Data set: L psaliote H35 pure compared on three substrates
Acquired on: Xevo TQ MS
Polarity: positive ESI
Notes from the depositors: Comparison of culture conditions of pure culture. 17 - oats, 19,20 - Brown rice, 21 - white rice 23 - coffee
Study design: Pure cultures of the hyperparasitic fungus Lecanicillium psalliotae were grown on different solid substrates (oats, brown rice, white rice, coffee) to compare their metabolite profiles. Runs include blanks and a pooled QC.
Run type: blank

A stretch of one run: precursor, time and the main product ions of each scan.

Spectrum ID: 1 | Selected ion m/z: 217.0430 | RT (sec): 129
M/Z,height
201.0445,99
201.0353,78
200.0826,19
198.0106,22
189.0160,28
181.0420,29
180.0178,42
180.0059,58
179.0602,14
178.9975,14
177.0483,20
177.0102,19
176.9727,18
176.0292,17
175.0586,19
175.0274,24
164.0811,20
159.1151,25
157.0204,18
154.0579,21
142.9059,28
133.9277,63
132.0849,27
130.0019,23
123.0746,17
120.9508,14
109.9434,23
96.9637,48
95.9925,45
95.0892,32
92.8988,100
END

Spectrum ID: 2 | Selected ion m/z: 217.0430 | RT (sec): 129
M/Z,height
204.0322,11
203.0802,13
201.0445,81
200.1071,24
200.0618,11
198.0732,17
192.1024,14
179.0909,11
179.0288,12
178.9785,12
178.0676,23
178.0137,51
177.0506,16
167.0717,24
167.0304,10
160.0610,19
159.0157,11
154.0831,11
142.9063,13
142.0216,12
142.0123,12
136.9297,14
133.9282,100
128.9834,18
125.0674,13
117.0697,20
110.0199,11
92.9078,11
92.0483,22
72.9530,10
END

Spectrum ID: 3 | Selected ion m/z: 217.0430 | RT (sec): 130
M/Z,height
203.1338,14
203.0875,25
202.0520,14
201.0647,14
201.0468,83
200.1245,66
193.9784,20
191.8158,14
189.0780,52
189.0669,25
183.9357,14
181.9706,100
179.0179,14
178.9789,15
178.9247,16
178.0175,57
174.0505,24
162.0894,21
162.0279,31
160.0500,18
160.0261,13
159.9983,14
156.9416,14
153.0664,58
152.0044,17
141.0030,17
139.0350,35
136.0136,16
135.9223,22
133.9245,47
128.0287,18
116.9823,17
116.9718,31
110.0179,36
92.8949,75
END

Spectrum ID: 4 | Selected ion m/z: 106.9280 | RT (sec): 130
M/Z,height
100.0387,94
74.0967,73
72.0169,100
68.9283,95
END

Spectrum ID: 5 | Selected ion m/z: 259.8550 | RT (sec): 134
M/Z,height
251.1097,10
244.0576,23
222.9611,20
217.9579,13
194.9406,11
177.9496,9
169.0965,10
169.0434,9
142.1168,18
134.9962,8
133.0010,100
132.9427,13
98.9420,12
71.9884,8
END

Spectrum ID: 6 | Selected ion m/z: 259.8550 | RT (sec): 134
M/Z,height
222.9693,16
222.8511,4
221.9262,4
219.0326,4
215.0389,5
212.0981,6
204.9527,32
201.0458,4
201.0346,17
200.9125,5
200.0217,8
192.9676,4
191.1777,4
186.9036,8
176.0774,4
173.1311,4
171.8629,5
170.9353,4
163.1437,13
147.9575,4
147.0817,11
145.0517,4
137.0815,4
134.9971,8
133.0029,100
125.0554,4
100.0219,7
95.0842,5
58.9975,5
57.0711,7
END

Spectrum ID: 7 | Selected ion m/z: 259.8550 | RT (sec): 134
M/Z,height
245.1176,10
244.9012,9
234.2306,13
233.2921,13
226.0972,10
220.9723,10
214.1456,9
208.9629,10
206.0086,20
204.9572,38
204.9395,36
203.1291,11
201.9205,10
201.0603,10
198.1005,10
186.9093,19
178.9667,8
178.9226,10
173.9666,24
160.9617,30
160.1130,12
159.9352,10
159.0624,13
151.0238,9
137.9644,13
135.0007,54
134.0363,13
134.0112,18
134.0000,29
133.9470,9
133.0071,100
132.9986,91
131.9487,12
127.9957,10
102.0140,15
93.0728,12
END

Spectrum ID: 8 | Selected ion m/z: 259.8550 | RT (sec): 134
M/Z,height
244.1185,8
242.0907,4
239.8983,4
229.0916,4
221.9285,6
221.0623,4
221.0416,4
219.0663,4
217.0176,4
204.9532,11
203.9528,4
202.0259,6
199.9679,5
193.0299,8
191.9868,6
191.0212,5
189.9405,4
187.9485,11
180.9565,14
180.9285,4
179.0627,3
178.9758,9
177.9956,4
176.9285,8
169.0485,9
161.1396,4
160.9649,11
159.8915,4
159.0732,5
134.0085,7
133.9974,4
133.1264,7
133.0003,100
132.9148,6
115.0066,4
79.0560,5
END

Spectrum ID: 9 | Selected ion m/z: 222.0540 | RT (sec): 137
M/Z,height
217.9642,3
206.0034,2
185.9956,3
183.9317,36
183.0398,3
182.9659,2
179.9948,5
178.9576,4
165.9227,5
165.0582,3
164.0415,4
163.0396,31
160.9155,7
154.0172,2
142.9607,2
142.9063,27
141.9583,39
138.9679,2
138.9563,3
137.9612,12
135.0437,3
124.8969,11
121.0642,4
119.0477,6
100.9354,3
98.9698,2
97.9694,100
95.9730,3
93.0685,7
58.0617,4
56.9413,2
END

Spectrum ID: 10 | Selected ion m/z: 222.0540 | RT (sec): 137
M/Z,height
207.0281,6
206.0074,9
205.9603,6
194.1307,3
194.0763,2
185.0096,5
183.9833,3
183.9321,49
183.0618,5
183.0262,7
182.9887,4
180.0011,3
179.1269,3
178.1232,3
165.9190,12
165.0578,6
163.1138,3
163.0375,15
160.9166,4
160.9033,4
153.0122,3
142.9307,3
142.9062,45
141.9587,24
138.9711,10
137.9677,3
136.0308,3
124.8960,7
113.9645,13
107.0507,3
98.9673,6
98.0666,4
97.9693,100
93.0647,3
93.0525,3
56.9416,3
END

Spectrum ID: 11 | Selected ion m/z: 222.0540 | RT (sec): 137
M/Z,height
207.0811,3
207.0257,6
206.0948,3
206.0531,14
206.0152,8
205.9992,5
204.9530,6
191.1835,3
183.9333,68
183.0165,3
180.0929,12
166.0278,5
165.9251,6
165.9162,30
163.0414,42
162.0173,5
161.0623,5
160.9595,3
160.9175,6
144.0076,3
142.9565,5
142.9090,70
141.9602,37
139.9603,5
138.9638,3
137.9681,4
137.9581,4
124.8972,13
100.9359,5
98.9749,6
98.9690,3
97.9687,100
97.9468,3
95.9801,3
95.9712,6
77.0402,3
END

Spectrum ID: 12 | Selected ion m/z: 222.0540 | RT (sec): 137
M/Z,height
209.0480,5
208.0376,3
206.0031,6
204.9507,4
189.1065,12
184.9322,5
183.9321,52
183.0195,4
180.0128,3
178.9723,5
178.1310,5
178.1198,7
166.0524,11
165.9199,30
165.0536,7
164.8976,6
164.0467,8
164.0360,5
163.0390,37
160.9169,8
154.9910,3
154.0241,4
154.0068,5
142.9069,43
141.9582,53
139.9642,6
129.9612,4
129.0266,3
122.0590,4
121.0658,7
119.0492,4
113.9623,10
100.9373,4
97.9688,100
94.9405,3
58.0645,3
END
